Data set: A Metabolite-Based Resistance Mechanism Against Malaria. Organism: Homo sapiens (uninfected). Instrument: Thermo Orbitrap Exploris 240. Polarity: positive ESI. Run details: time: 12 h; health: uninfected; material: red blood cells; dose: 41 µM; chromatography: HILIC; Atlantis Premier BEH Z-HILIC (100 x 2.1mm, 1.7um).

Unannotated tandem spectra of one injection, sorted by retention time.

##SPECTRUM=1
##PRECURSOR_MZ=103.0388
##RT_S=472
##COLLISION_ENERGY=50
# mass/charge	norm. int.
47.3682	0.302
58.0653	1.000
62.6400	0.352
70.2297	0.320
74.3786	0.372
75.4825	0.312
79.8437	0.291
86.0964	0.778

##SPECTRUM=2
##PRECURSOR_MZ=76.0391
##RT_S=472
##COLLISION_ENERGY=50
# mass/charge	norm. int.
57.0842	0.835
62.8244	0.825
70.2593	0.958
73.6966	0.852
76.0388	1.000

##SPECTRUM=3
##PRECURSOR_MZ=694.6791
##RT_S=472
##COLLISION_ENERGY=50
# mass/charge	norm. int.
84.9684	0.739
120.6930	0.762
122.9251	0.814
206.8873	1.000

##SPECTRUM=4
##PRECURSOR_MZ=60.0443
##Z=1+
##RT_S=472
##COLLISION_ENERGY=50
# mass/charge	norm. int.
42.0337	0.027
43.0178	0.305
60.0443	1.000

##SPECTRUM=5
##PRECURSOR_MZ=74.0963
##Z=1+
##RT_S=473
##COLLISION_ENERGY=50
# mass/charge	norm. int.
46.0651	0.102
74.0964	1.000

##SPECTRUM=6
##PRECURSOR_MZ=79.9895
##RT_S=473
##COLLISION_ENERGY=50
# mass/charge	norm. int.
48.6828	1.000
52.3990	0.995

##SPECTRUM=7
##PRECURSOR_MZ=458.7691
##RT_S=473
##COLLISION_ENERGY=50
# mass/charge	norm. int.
77.5126	0.257
114.1713	0.206
122.9245	1.000

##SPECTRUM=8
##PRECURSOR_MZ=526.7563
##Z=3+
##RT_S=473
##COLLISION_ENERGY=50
# mass/charge	norm. int.
154.1803	0.462
206.8856	1.000
318.4143	0.494
371.7597	0.610
459.1476	0.578
989.0798	0.616

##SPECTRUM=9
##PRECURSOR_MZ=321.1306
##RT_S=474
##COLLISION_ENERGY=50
# mass/charge	norm. int.
51.1464	1.000
58.8162	0.826
59.2162	0.840
84.2777	0.844
97.7013	0.830
99.5371	0.904
107.7598	0.937

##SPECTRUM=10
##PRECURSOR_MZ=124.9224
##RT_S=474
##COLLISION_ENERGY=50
# mass/charge	norm. int.
40.9612	1.000
45.0311	0.752
47.9714	0.696
107.0602	0.895

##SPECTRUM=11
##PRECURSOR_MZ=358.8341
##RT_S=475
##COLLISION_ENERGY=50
# mass/charge	norm. int.
104.8419	0.979
177.8722	1.000

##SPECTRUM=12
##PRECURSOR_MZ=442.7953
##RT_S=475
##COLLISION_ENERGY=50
# mass/charge	norm. int.
69.0695	0.572
122.9252	1.000
168.0076	0.599
248.0621	0.552
417.7594	0.658

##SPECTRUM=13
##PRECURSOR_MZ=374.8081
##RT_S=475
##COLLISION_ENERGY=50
# mass/charge	norm. int.
58.2829	0.873
65.6132	0.801
68.0535	0.899
68.3035	0.799
80.5470	0.769
166.7354	0.777
184.5707	0.910
201.1795	1.000

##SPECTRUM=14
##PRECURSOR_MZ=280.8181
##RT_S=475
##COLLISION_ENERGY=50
# mass/charge	norm. int.
75.2480	0.378
83.7999	0.373
112.8957	1.000
138.8408	0.354
161.8125	0.322

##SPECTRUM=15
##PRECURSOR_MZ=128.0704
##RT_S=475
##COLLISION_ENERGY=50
# mass/charge	norm. int.
82.0652	0.929
128.0708	1.000

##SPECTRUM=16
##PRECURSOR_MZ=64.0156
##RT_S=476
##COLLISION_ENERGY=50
# mass/charge	norm. int.
64.3823	1.000

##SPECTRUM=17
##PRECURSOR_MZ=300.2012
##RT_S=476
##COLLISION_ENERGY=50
# mass/charge	norm. int.
89.0600	0.854
91.0687	0.906
128.0612	0.953
285.1378	1.000

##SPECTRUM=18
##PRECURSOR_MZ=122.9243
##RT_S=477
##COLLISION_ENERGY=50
# mass/charge	norm. int.
76.0940	1.000
80.0494	0.495

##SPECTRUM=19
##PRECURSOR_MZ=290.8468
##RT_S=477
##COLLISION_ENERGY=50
# mass/charge	norm. int.
59.9002	0.162
62.0253	0.182
67.0687	0.173
71.9572	0.169
71.9690	0.176
79.0215	0.174
89.8952	0.175
98.9479	0.189
122.9245	1.000
142.1388	0.182
157.0480	0.167
161.8356	0.204
219.0853	0.179
230.1988	0.166

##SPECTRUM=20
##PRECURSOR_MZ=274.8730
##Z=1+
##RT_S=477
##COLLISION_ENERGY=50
# mass/charge	norm. int.
50.4104	0.363
54.0715	0.333
59.5644	0.399
73.7893	0.381
106.7409	0.358
122.9250	1.000
128.1916	0.365

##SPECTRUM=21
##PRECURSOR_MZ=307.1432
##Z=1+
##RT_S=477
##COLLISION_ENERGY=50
# mass/charge	norm. int.
52.9445	0.269
124.1640	0.302
185.0384	0.325
187.0544	0.534
232.9303	0.334
261.1397	1.000
277.3334	0.360

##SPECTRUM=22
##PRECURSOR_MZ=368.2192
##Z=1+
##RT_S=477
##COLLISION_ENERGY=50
# mass/charge	norm. int.
59.3214	1.000
63.7929	0.823
65.6100	0.827
131.7140	0.997
283.4115	0.945
307.1769	0.854
330.5078	0.895

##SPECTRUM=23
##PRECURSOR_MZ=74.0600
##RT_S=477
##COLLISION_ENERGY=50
# mass/charge	norm. int.
46.0650	1.000
74.0600	0.091

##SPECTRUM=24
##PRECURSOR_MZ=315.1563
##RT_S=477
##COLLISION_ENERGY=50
# mass/charge	norm. int.
52.0861	0.948
54.4356	0.823
54.8106	0.780
56.9956	0.995
60.4786	0.963
62.9183	1.000

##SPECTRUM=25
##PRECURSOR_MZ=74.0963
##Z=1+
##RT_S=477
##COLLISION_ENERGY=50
# mass/charge	norm. int.
46.0650	0.107
74.0963	1.000

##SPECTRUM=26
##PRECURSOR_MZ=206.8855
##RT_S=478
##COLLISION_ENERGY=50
# mass/charge	norm. int.
63.8838	0.946
156.2054	1.000
192.9274	0.955

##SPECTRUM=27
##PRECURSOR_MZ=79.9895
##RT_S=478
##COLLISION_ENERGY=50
# mass/charge	norm. int.
74.6521	1.000

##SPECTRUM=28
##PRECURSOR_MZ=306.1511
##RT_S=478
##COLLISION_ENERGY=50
# mass/charge	norm. int.
50.4882	0.899
57.3774	0.948
61.4759	0.881
68.7629	0.958
82.9955	1.000
96.0883	0.981
136.6515	0.865

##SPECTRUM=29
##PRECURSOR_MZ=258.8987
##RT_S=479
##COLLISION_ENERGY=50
# mass/charge	norm. int.
53.0143	0.843
159.1513	0.757
183.0428	1.000
185.0597	0.912

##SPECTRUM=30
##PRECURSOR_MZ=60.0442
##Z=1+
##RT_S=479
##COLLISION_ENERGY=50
# mass/charge	norm. int.
42.0337	0.022
43.0178	0.362
60.0443	1.000

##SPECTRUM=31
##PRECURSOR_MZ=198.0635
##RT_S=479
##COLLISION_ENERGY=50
# mass/charge	norm. int.
54.2470	0.978
77.6158	1.000

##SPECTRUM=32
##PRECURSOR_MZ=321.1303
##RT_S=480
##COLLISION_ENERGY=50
# mass/charge	norm. int.
53.0471	0.961
75.9800	0.902
91.1043	0.907
115.9627	0.975
116.8624	0.926
118.8513	0.973
129.0817	0.907
166.8197	0.993
175.8867	0.968
184.2159	0.893
208.0522	0.885
226.1435	0.994
240.1171	1.000
289.9057	0.902

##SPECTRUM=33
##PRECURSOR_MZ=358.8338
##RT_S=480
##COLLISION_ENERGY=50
# mass/charge	norm. int.
52.0764	0.831
57.1097	0.742
68.2101	0.689
68.9703	0.740
74.1689	0.670
93.1351	0.687
94.4306	0.761
94.4387	1.000
164.4668	0.735

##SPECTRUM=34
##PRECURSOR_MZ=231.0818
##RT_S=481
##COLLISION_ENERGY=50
# mass/charge	norm. int.
90.2655	1.000
93.6412	0.827
129.0941	0.817

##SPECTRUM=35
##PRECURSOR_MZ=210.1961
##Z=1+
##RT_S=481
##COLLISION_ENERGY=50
# mass/charge	norm. int.
84.7863	0.853
104.5349	0.765
135.4760	0.769
189.5879	0.795
197.5312	1.000

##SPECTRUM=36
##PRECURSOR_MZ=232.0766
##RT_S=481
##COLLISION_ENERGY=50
# mass/charge	norm. int.
53.5856	0.907
70.1109	0.832
91.7108	1.000
101.0720	0.826
147.1439	0.878

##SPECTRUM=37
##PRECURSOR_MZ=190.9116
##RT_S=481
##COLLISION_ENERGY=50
# mass/charge	norm. int.
47.0304	0.868
51.5215	1.000
81.9162	0.960
91.2688	0.905
148.2865	0.928
163.4511	0.987

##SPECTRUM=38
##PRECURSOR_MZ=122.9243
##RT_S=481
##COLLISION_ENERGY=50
# mass/charge	norm. int.
49.0686	0.173
76.0941	1.000
80.0495	0.706

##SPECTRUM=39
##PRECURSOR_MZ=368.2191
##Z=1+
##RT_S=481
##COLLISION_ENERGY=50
# mass/charge	norm. int.
50.9347	0.957
132.5429	1.000
340.2214	0.828

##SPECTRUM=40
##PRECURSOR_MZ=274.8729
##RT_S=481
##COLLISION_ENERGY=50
# mass/charge	norm. int.
81.1096	0.525
122.9253	1.000
130.9755	0.428
175.9932	0.467
180.0831	0.531

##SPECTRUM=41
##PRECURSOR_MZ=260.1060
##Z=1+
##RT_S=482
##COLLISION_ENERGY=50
# mass/charge	norm. int.
78.5583	0.247
83.2419	0.213
101.7946	0.224
104.7416	0.224
142.0193	0.297
201.0933	1.000
235.0845	0.246

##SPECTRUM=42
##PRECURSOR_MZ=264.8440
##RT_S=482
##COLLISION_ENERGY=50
# mass/charge	norm. int.
112.8958	1.000
146.4881	0.708

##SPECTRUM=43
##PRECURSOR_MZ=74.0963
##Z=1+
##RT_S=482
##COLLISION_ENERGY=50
# mass/charge	norm. int.
46.0651	0.111
74.0964	1.000

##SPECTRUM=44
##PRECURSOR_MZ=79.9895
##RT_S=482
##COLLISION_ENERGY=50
# mass/charge	norm. int.
49.3397	0.893
51.3222	1.000
60.3810	0.906
64.6167	0.817

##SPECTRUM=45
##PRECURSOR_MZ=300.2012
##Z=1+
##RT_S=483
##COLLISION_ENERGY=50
# mass/charge	norm. int.
59.6598	1.000
67.6390	0.848
115.6061	0.829
137.6532	0.943

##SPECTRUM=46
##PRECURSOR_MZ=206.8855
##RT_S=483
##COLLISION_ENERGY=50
# mass/charge	norm. int.
49.0353	0.900
52.6934	1.000
127.6277	0.929
146.4931	0.856
153.2720	0.987

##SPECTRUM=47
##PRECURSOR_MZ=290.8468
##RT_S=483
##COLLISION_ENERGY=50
# mass/charge	norm. int.
52.2785	0.572
68.1462	0.616
72.5639	0.615
74.1283	0.608
86.1423	0.548
100.5883	0.647
119.5838	0.608
122.9248	1.000
149.8786	0.675
177.6584	0.626
232.0126	0.800

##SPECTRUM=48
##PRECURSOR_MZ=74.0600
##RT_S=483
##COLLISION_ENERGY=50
# mass/charge	norm. int.
46.0651	1.000
74.0599	0.051

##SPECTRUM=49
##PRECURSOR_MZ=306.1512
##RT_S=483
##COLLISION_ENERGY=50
# mass/charge	norm. int.
52.4736	0.564
61.8467	0.600
75.8436	0.562
92.0581	0.540
104.4328	0.709
174.3607	0.576
223.2379	0.692
260.1436	1.000

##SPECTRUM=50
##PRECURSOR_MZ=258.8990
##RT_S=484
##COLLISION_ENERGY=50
# mass/charge	norm. int.
101.2214	0.566
133.5606	0.708
173.9400	0.641
179.7467	0.585
185.0570	1.000

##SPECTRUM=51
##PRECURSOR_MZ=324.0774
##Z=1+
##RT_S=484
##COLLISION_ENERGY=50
# mass/charge	norm. int.
67.4040	0.349
73.6496	0.355
79.9352	0.431
82.4651	0.391
126.2805	0.401
222.0468	1.000

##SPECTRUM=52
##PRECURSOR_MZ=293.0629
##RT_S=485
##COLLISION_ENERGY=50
# mass/charge	norm. int.
56.5289	0.947
71.2971	1.000
108.6040	0.882
120.1818	0.949
125.7761	0.917
204.5270	0.993
220.4861	0.929

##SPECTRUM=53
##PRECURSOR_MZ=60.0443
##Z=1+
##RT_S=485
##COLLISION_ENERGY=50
# mass/charge	norm. int.
42.0338	0.027
43.0178	0.352
46.9775	0.011
60.0443	1.000

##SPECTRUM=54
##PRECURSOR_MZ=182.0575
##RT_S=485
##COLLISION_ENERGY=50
# mass/charge	norm. int.
45.0108	0.450
47.5557	0.393
60.6001	0.438
64.6972	0.369
73.1716	0.398
76.2479	0.411
82.5382	0.417
139.1238	1.000
160.5307	0.377

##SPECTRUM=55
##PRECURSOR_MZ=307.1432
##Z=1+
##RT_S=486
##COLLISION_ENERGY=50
# mass/charge	norm. int.
185.0375	0.277
187.0543	0.437
259.1256	0.215
261.1383	1.000

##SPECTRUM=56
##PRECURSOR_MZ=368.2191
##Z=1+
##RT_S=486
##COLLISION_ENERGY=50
# mass/charge	norm. int.
151.9726	0.916
205.2516	0.849
349.8892	1.000
353.1833	0.985

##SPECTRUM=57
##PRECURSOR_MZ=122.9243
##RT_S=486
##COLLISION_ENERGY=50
# mass/charge	norm. int.
48.6929	0.261
50.4613	0.239
52.1879	0.220
57.4747	0.236
76.0943	1.000
77.6089	0.270
80.0496	0.792
110.8001	0.247

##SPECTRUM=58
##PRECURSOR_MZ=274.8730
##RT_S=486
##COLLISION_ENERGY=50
# mass/charge	norm. int.
112.8202	0.779
263.0274	1.000

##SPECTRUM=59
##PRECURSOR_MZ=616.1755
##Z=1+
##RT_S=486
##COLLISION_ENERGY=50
# mass/charge	norm. int.
78.9979	0.141
264.9401	0.113
387.8930	0.130
483.1270	0.166
497.1440	0.470
498.1505	0.476
557.1658	0.478
616.1736	1.000

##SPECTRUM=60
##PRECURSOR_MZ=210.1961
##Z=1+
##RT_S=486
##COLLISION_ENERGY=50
# mass/charge	norm. int.
73.1595	0.764
89.0509	0.845
107.0552	0.841
139.1232	1.000

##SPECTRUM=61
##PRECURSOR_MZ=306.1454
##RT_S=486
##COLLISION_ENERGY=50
# mass/charge	norm. int.
53.9839	0.534
119.9957	0.665
184.0430	0.774
260.1438	1.000

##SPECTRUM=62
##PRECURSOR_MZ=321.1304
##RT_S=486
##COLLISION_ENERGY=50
# mass/charge	norm. int.
61.4822	0.848
81.7312	0.913
94.7571	0.887
95.2202	0.871
102.2726	1.000
116.5794	0.986
130.2923	0.882
157.8566	0.897
172.4440	0.885
230.7959	0.814

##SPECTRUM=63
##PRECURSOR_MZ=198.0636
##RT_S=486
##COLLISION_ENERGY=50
# mass/charge	norm. int.
67.1666	1.000
67.9703	0.826
78.4150	0.865

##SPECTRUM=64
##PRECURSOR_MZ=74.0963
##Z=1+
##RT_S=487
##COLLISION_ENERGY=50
# mass/charge	norm. int.
46.0650	0.105
74.0963	1.000

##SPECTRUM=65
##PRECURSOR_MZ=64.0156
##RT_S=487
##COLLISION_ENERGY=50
# mass/charge	norm. int.
44.8950	0.798
44.9508	0.799
46.8005	0.792
49.0758	0.935
49.2231	0.832
49.8942	0.945
50.6117	0.825
50.7454	0.807
52.2517	0.839
52.2882	0.896
53.0962	0.841
58.7956	0.826
59.1193	0.836
59.6130	1.000

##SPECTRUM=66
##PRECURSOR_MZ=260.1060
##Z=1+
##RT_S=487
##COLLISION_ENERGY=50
# mass/charge	norm. int.
60.0809	0.161
65.8850	0.105
142.0201	0.358
201.0931	1.000
238.9691	0.110

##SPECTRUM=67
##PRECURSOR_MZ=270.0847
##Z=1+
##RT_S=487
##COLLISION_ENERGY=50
# mass/charge	norm. int.
51.0236	0.811
53.3806	0.781
55.7918	0.777
57.6632	1.000
62.6009	0.799
95.4200	0.795
102.3185	0.957
102.7766	0.779
120.8767	0.849

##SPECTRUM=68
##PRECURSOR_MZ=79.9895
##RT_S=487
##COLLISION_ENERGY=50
# mass/charge	norm. int.
41.0490	0.869
48.3736	0.905
61.5148	0.929
67.7762	1.000

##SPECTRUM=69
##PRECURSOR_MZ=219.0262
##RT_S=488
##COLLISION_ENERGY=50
# mass/charge	norm. int.
61.7494	0.815
66.3064	0.688
66.4920	1.000
77.8751	0.735
157.3382	0.881
164.2614	0.733
187.5562	0.791

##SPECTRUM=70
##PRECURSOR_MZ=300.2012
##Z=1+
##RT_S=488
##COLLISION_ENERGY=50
# mass/charge	norm. int.
86.0617	0.944
87.0359	0.793
100.1154	0.787
191.9600	0.887
195.7991	0.786
276.8529	1.000
285.7836	0.958

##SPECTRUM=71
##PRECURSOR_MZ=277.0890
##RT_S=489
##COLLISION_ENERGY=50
# mass/charge	norm. int.
108.3511	1.000
159.0945	0.991
180.5157	0.927
215.1617	0.799
226.5624	0.773
227.2178	0.855

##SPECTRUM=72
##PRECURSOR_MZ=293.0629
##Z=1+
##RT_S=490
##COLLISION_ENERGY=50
# mass/charge	norm. int.
66.7034	0.819
94.5095	0.871
100.0147	0.760
107.7505	0.881
121.2935	1.000
132.1818	0.814
138.0742	0.840
150.7352	0.816
284.4400	0.947

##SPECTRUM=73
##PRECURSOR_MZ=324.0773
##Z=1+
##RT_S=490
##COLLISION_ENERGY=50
# mass/charge	norm. int.
100.5219	0.363
222.0477	1.000
244.3020	0.355
265.8220	0.342

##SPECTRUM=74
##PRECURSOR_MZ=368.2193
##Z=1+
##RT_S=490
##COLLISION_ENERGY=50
# mass/charge	norm. int.
53.3530	0.987
58.6163	0.938
110.6930	0.987
133.9782	0.961
281.4497	1.000

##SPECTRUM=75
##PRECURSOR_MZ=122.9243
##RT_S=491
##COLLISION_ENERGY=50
# mass/charge	norm. int.
76.0943	1.000
80.0496	0.900
96.0444	0.469

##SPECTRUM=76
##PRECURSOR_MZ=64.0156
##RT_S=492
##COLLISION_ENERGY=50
# mass/charge	norm. int.
49.8841	1.000
53.4490	0.967

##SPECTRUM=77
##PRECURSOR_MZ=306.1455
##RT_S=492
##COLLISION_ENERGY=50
# mass/charge	norm. int.
99.0103	0.418
184.0420	0.645
244.9713	0.494
260.1420	1.000

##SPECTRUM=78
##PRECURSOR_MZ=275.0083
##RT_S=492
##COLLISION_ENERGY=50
# mass/charge	norm. int.
66.9323	0.910
75.0556	0.854
122.9237	1.000
266.1191	0.782

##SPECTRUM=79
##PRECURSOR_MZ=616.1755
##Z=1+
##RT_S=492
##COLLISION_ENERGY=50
# mass/charge	norm. int.
138.1672	0.170
497.1453	0.504
498.1518	0.660
557.1644	0.635
616.1722	1.000

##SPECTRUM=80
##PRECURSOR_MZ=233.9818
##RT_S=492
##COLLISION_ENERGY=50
# mass/charge	norm. int.
56.6905	0.553
67.0098	0.591
90.5025	0.567
97.5845	0.580
129.2194	0.625
131.9509	1.000

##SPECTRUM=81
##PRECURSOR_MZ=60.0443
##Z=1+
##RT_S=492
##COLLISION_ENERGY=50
# mass/charge	norm. int.
42.0338	0.025
43.0178	0.373
48.8983	0.009
60.0443	1.000

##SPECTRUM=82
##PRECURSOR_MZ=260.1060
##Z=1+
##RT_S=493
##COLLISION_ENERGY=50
# mass/charge	norm. int.
123.0587	0.268
148.9036	0.264
201.0936	1.000
245.3001	0.316

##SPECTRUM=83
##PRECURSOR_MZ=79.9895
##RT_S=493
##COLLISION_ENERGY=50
# mass/charge	norm. int.
42.8564	1.000
43.8733	0.886
53.7986	0.782

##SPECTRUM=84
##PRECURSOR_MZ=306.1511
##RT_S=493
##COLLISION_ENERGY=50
# mass/charge	norm. int.
53.6133	0.606
87.9178	0.599
123.3227	0.613
211.7333	0.589
260.1422	1.000

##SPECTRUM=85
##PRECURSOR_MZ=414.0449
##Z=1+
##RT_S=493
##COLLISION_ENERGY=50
# mass/charge	norm. int.
62.6432	0.747
68.0449	0.833
68.6811	1.000

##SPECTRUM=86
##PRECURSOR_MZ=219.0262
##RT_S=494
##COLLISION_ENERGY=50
# mass/charge	norm. int.
55.5316	0.795
60.1072	0.984
103.1061	0.894
108.5561	0.936
136.6903	0.937
165.6019	1.000
168.1110	0.853
171.2699	0.866
203.1851	0.929

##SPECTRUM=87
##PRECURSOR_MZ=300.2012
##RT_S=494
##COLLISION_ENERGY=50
# mass/charge	norm. int.
61.2174	0.971
71.6461	0.897
72.4272	1.000
120.4915	0.904
158.2408	0.937
258.1434	0.956

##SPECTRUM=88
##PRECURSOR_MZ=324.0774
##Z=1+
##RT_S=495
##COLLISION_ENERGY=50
# mass/charge	norm. int.
83.0445	0.870
129.8600	0.820
199.2386	0.832
222.0471	1.000

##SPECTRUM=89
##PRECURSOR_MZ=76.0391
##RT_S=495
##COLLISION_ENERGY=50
# mass/charge	norm. int.
56.9227	0.626
76.0393	1.000

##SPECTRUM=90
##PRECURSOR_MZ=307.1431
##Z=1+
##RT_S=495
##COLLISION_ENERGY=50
# mass/charge	norm. int.
78.9122	0.205
96.0689	0.192
185.0387	0.285
187.0539	0.615
259.1240	0.384
261.1375	1.000

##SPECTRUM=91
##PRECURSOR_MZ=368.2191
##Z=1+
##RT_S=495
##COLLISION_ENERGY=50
# mass/charge	norm. int.
79.3083	1.000
83.0171	0.815
106.1689	0.852
